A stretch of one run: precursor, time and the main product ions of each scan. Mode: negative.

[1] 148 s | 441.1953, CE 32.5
(71.953, 3);
(92.102, 9);
(184.865, 4);
(250.786, 4);
(282.840, 4);
(394.206, 4);
(400.100, 3);
(407.865, 4);
(441.196, 100)

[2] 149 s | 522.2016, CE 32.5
(61.987, 100);
(216.934, 4);
(283.162, 5);
(286.981, 5)

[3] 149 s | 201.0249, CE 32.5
(59.012, 100);
(99.924, 4);
(157.035, 8);
(201.025, 15)

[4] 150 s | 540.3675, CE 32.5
(59.012, 35);
(63.915, 24);
(78.958, 43);
(104.892, 30);
(111.018, 27);
(283.091, 32);
(346.917, 28);
(462.522, 29);
(466.330, 100)

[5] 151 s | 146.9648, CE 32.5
(61.987, 100)

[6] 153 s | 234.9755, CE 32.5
(59.012, 100);
(207.952, 5)

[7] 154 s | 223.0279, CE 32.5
(61.987, 4);
(74.989, 5);
(180.057, 4);
(223.028, 100)

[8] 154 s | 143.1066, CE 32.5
(57.033, 1);
(59.012, 5);
(71.049, 2);
(83.049, 2);
(85.003, 11);
(92.101, 2);
(99.080, 3);
(99.924, 3);
(106.990, 1);
(115.919, 9);
(125.059, 3);
(138.084, 2);
(143.107, 100)

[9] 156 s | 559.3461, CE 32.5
(59.012, 100);
(92.099, 17);
(131.919, 7);
(174.088, 9);
(199.079, 28);
(277.181, 18);
(284.269, 11);
(384.067, 8);
(559.345, 15)

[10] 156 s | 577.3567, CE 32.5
(51.903, 8);
(52.067, 8);
(59.012, 100);
(92.098, 19);
(177.021, 9);
(178.051, 8);
(199.079, 38);
(205.158, 12);
(248.927, 11);
(277.181, 40);
(317.176, 15);
(559.342, 46)

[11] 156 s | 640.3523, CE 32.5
(61.987, 100);
(116.927, 10);
(116.970, 6);
(170.172, 5);
(410.219, 6)

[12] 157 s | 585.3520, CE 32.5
(61.987, 100);
(67.101, 6);
(92.097, 11);
(92.103, 19);
(143.937, 7);
(195.195, 7);
(283.264, 15);
(284.267, 16);
(285.272, 9);
(286.276, 7);
(386.695, 7);
(391.073, 9);
(519.388, 9)

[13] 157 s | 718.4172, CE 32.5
(61.987, 100)

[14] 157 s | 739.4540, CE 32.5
(83.024, 100);
(92.097, 4)

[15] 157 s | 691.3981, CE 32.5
(59.012, 82);
(92.102, 100);
(121.009, 28);
(192.006, 29);
(277.180, 63);
(347.223, 60);
(393.365, 34);
(423.200, 31);
(437.253, 48);
(537.763, 28);
(538.437, 27);
(567.539, 38);
(655.425, 76)

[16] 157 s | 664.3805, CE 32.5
(59.012, 100);
(141.016, 94);
(183.955, 30);
(243.735, 27);
(346.820, 25);
(447.202, 26);
(453.461, 25)

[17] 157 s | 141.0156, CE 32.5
(59.012, 100)

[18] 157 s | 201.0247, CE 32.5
(59.012, 100);
(99.924, 5);
(157.034, 7);
(159.014, 4);
(201.024, 15)

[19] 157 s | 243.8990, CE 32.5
(61.987, 100);
(92.100, 6);
(115.919, 4);
(151.912, 5);
(197.906, 33);
(243.898, 16)

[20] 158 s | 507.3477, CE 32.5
(434.319, 100);
(435.326, 27)

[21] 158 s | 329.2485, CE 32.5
(50.990, 11);
(59.012, 17);
(285.258, 37);
(324.336, 14);
(329.250, 100)

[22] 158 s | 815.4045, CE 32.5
(70.994, 33);
(92.103, 34);
(115.919, 100);
(119.905, 33);
(144.904, 37);
(158.974, 84);
(217.772, 34);
(217.799, 30);
(611.389, 34);
(616.520, 40);
(632.026, 38);
(751.642, 48)

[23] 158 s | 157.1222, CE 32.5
(59.012, 14);
(81.044, 2);
(84.021, 2);
(98.938, 17);
(107.061, 2);
(113.096, 9);
(113.925, 50);
(114.933, 6);
(157.122, 100)

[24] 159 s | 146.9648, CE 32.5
(61.987, 100)

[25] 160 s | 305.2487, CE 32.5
(59.012, 5);
(62.979, 2);
(199.959, 3);
(219.087, 8);
(305.249, 100)

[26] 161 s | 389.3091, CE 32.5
(59.012, 100);
(92.101, 6)

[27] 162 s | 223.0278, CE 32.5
(74.989, 5);
(92.098, 4);
(92.103, 6);
(104.034, 4);
(223.028, 100)

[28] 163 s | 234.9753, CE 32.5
(59.012, 100);
(207.952, 6)

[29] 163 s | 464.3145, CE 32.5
(78.958, 91);
(92.101, 7);
(124.017, 4);
(140.011, 51);
(152.994, 6);
(165.114, 4);
(196.037, 67);
(265.254, 6);
(267.270, 46);
(307.274, 4);
(420.173, 4);
(447.293, 4);
(464.314, 100)

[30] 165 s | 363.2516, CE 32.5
(57.067, 7);
(59.012, 12);
(83.883, 8);
(112.080, 8);
(146.013, 8);
(156.126, 8);
(183.891, 8);
(281.249, 100);
(283.087, 10);
(329.686, 10)

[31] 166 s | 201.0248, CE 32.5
(59.012, 100);
(99.924, 9);
(157.035, 11);
(201.025, 18)

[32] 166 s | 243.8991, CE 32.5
(61.987, 100);
(115.919, 5);
(197.906, 34);
(243.899, 14)

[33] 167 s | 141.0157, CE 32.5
(59.012, 100)

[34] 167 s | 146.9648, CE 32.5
(61.987, 100)

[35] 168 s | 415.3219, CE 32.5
(53.036, 4);
(92.100, 7);
(222.103, 6);
(315.273, 6);
(317.284, 7);
(371.333, 15);
(397.311, 8);
(415.322, 100)

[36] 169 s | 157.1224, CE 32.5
(57.033, 3);
(59.012, 15);
(72.934, 2);
(93.973, 3);
(98.938, 21);
(113.096, 6);
(113.925, 48);
(114.933, 6);
(157.122, 100)

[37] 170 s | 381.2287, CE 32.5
(78.958, 12);
(152.168, 7);
(311.151, 85);
(381.228, 100)

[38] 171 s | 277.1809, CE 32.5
(59.012, 47);
(92.101, 9);
(142.815, 6);
(154.140, 5);
(277.181, 100)

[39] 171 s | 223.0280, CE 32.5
(59.012, 5);
(61.987, 5);
(94.122, 4);
(149.009, 4);
(223.028, 100)

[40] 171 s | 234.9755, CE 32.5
(59.012, 100);
(207.951, 6)

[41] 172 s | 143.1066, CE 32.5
(57.033, 2);
(59.012, 4);
(61.017, 1);
(71.048, 1);
(83.069, 2);
(85.003, 19);
(99.080, 4);
(99.924, 5);
(115.920, 10);
(125.060, 2);
(143.107, 100)

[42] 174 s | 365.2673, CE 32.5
(59.012, 17);
(283.264, 100);
(365.268, 6)

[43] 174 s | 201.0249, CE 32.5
(59.012, 100);
(99.924, 7);
(157.035, 9);
(201.025, 13)

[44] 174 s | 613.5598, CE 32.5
(156.105, 6);
(198.883, 6);
(273.341, 6);
(283.264, 100);
(513.244, 6)

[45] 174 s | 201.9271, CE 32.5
(59.012, 100);
(99.925, 17);
(116.927, 25)

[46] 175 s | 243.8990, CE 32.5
(61.987, 100);
(197.906, 29);
(243.899, 16)

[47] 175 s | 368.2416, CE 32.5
(56.193, 10);
(56.503, 9);
(61.987, 100);
(68.134, 11);
(72.656, 10);
(85.258, 12);
(165.679, 12);
(262.178, 11)

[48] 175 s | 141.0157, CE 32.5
(59.012, 100)

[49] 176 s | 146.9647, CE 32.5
(61.987, 100)

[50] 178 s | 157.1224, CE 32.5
(54.037, 2);
(59.012, 14);
(98.938, 21);
(111.080, 3);
(113.059, 4);
(113.095, 5);
(113.925, 61);
(114.932, 4);
(137.016, 3);
(157.122, 100)

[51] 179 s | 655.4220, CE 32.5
(59.012, 100);
(92.100, 32);
(118.996, 15);
(135.917, 13);
(205.160, 18);
(277.181, 92);
(347.222, 52);
(395.240, 16);
(437.256, 62);
(655.420, 38)

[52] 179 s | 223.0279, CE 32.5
(59.012, 4);
(61.987, 8);
(74.989, 4);
(92.097, 6);
(92.103, 12);
(198.964, 4);
(200.051, 4);
(223.028, 100)

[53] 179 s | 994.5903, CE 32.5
(79.889, 73);
(83.378, 70);
(92.102, 88);
(143.387, 77);
(763.844, 100)

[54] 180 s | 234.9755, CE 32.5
(59.012, 100);
(207.951, 6)

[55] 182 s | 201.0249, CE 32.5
(59.012, 100);
(92.101, 6);
(99.924, 7);
(157.035, 7);
(201.025, 13)

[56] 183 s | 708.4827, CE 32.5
(59.012, 13);
(143.107, 100);
(283.264, 35)

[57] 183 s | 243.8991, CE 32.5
(61.987, 100);
(92.102, 4);
(197.906, 31);
(243.899, 15)

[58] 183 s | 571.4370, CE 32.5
(86.041, 11);
(87.894, 9);
(125.096, 71);
(187.096, 100);
(248.891, 11);
(571.433, 20)

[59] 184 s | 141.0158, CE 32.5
(59.012, 100)

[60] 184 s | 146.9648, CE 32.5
(61.987, 100)

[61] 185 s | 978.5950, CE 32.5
(92.099, 100);
(99.862, 32);
(842.285, 29);
(950.707, 32)

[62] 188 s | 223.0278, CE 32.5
(59.012, 5);
(61.987, 4);
(74.989, 3);
(78.883, 3);
(78.889, 3);
(89.882, 3);
(92.096, 3);
(92.101, 11);
(218.813, 4);
(223.028, 100)

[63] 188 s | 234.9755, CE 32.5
(59.012, 100);
(92.099, 5);
(207.952, 8)

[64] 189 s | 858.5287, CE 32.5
(61.987, 20);
(78.958, 58);
(124.977, 19);
(152.995, 100);
(183.200, 23);
(283.264, 64);
(293.213, 78);
(303.234, 39);
(331.265, 90);
(398.849, 27);
(638.619, 28);
(742.439, 26);
(843.986, 30)

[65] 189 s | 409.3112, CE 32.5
(69.969, 4);
(106.031, 4);
(148.018, 4);
(409.311, 100)

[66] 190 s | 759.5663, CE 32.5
(59.012, 5);
(78.958, 100);
(92.102, 5);
(168.042, 80);
(685.529, 65)

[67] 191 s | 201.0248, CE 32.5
(59.012, 100);
(92.100, 5);
(99.924, 5);
(157.035, 8);
(159.014, 5);
(201.025, 12)

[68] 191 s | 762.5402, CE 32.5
(61.987, 100);
(66.091, 7);
(78.957, 15);
(163.898, 7);
(168.043, 7);
(170.932, 10);
(170.985, 7);
(595.367, 8);
(695.764, 9)

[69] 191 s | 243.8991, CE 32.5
(61.987, 100);
(92.101, 11);
(115.919, 9);
(197.906, 33);
(208.153, 4);
(243.899, 13)

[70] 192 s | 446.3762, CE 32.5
(92.097, 12);
(92.103, 18);
(105.001, 6);
(162.068, 9);
(163.075, 25);
(173.020, 6);
(177.091, 12);
(178.095, 7);
(202.139, 5);
(280.163, 7);
(329.358, 6);
(379.279, 6);
(431.106, 6);
(446.376, 100)

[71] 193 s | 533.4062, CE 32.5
(59.012, 100);
(92.101, 17);
(111.876, 8);
(150.870, 9);
(210.170, 9);
(219.087, 18);
(387.276, 17);
(473.384, 71)

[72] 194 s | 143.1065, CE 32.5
(59.012, 6);
(61.017, 5);
(68.047, 2);
(85.003, 20);
(86.891, 3);
(92.101, 8);
(97.064, 4);
(99.080, 6);
(99.924, 8);
(100.932, 4);
(114.907, 3);
(115.919, 18);
(143.107, 100)

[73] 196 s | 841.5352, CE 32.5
(59.012, 13);
(61.987, 97);
(153.006, 8);
(155.049, 11);
(279.233, 100);
(280.236, 69);
(538.176, 11)

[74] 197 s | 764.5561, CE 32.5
(61.987, 100);
(78.957, 14);
(168.042, 8);
(227.201, 20);
(255.233, 22);
(687.542, 7)

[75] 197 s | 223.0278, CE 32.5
(51.997, 2);
(59.012, 5);
(61.987, 3);
(64.063, 2);
(74.989, 5);
(92.101, 4);
(149.009, 2);
(154.140, 2);
(223.028, 100)

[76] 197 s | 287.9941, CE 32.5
(59.012, 100);
(67.087, 5);
(80.071, 6);
(121.013, 5);
(158.938, 7);
(203.972, 12)

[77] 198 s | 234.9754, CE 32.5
(59.012, 100);
(92.101, 7);
(207.952, 6)

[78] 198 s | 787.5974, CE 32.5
(78.957, 100);
(92.875, 5);
(120.126, 5);
(122.983, 5);
(168.042, 67);
(216.942, 5);
(232.157, 5);
(279.234, 7);
(303.232, 9);
(304.236, 10);
(514.067, 5);
(669.785, 6);
(713.560, 73)

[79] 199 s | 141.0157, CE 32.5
(59.012, 100)

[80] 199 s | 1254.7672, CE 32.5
(92.098, 100);
(92.104, 50);
(167.958, 25);
(321.256, 27);
(515.943, 26)

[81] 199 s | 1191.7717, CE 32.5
(83.012, 22);
(92.100, 54);
(205.158, 29);
(221.154, 100);
(231.174, 27);
(275.165, 17);
(277.181, 64);
(372.899, 17);
(533.280, 23);
(607.399, 38);
(697.436, 19);
(751.441, 28);
(915.597, 46);
(969.608, 35)

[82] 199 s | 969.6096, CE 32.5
(71.012, 34);
(92.103, 100);
(95.012, 28);
(116.003, 36);
(205.160, 51);
(297.936, 28);
(337.910, 33);
(400.138, 28);
(533.275, 67);
(751.444, 53);
(813.765, 34);
(897.595, 38)

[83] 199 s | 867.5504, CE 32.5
(61.987, 100);
(68.025, 32);
(92.101, 39);
(256.236, 58);
(281.249, 68);
(282.251, 67);
(329.248, 63);
(337.862, 37);
(389.265, 40)

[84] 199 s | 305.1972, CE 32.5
(92.100, 28);
(219.087, 100);
(289.166, 47);
(305.197, 71)

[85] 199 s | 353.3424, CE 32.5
(56.933, 5);
(65.972, 5);
(231.131, 6);
(353.343, 100)

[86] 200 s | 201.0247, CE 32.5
(59.012, 100);
(92.103, 5);
(157.034, 6);
(201.025, 15)

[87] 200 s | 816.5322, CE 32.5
(59.012, 12);
(255.233, 43);
(279.233, 100);
(303.233, 6)

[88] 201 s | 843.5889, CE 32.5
(59.012, 18);
(61.987, 100);
(92.102, 11);
(255.233, 41);
(256.236, 32);
(279.233, 28);
(280.236, 19);
(281.248, 20);
(282.252, 16);
(303.233, 11);
(304.236, 8);
(305.248, 56);
(306.252, 44);
(769.561, 8)

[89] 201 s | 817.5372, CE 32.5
(59.012, 19);
(92.102, 7);
(168.042, 7);
(255.233, 47);
(256.236, 28);
(279.233, 100);
(279.263, 4);
(280.236, 61);
(282.252, 5);
(303.233, 8);
(304.236, 5);
(743.545, 7)

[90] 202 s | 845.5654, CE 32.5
(61.987, 100);
(92.099, 13);
(252.957, 4);
(255.232, 7);
(269.096, 5);
(305.249, 9);
(306.251, 5)

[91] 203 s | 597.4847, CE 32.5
(61.987, 100);
(81.935, 7);
(126.158, 8);
(248.761, 9);
(277.213, 9);
(288.750, 8);
(315.961, 9);
(414.080, 9)

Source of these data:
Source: Homo sapiens
Instrument: Thermo Q Exactive Orbitrap
Preparation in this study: 10 million reticulocytes extracted in cold MeOH:MeCN:H2O (5:3:2); UHPLC-MS on Thermo Q Exactive, positive and negative polarity, metabolomics and lipidomics; LipidSearch for lipids.
Run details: extract: MeOH:MeCN:H2O (5:3:2); material: cultured CD34+-derived reticulocytes; method: lipidomics, negative mode
Project: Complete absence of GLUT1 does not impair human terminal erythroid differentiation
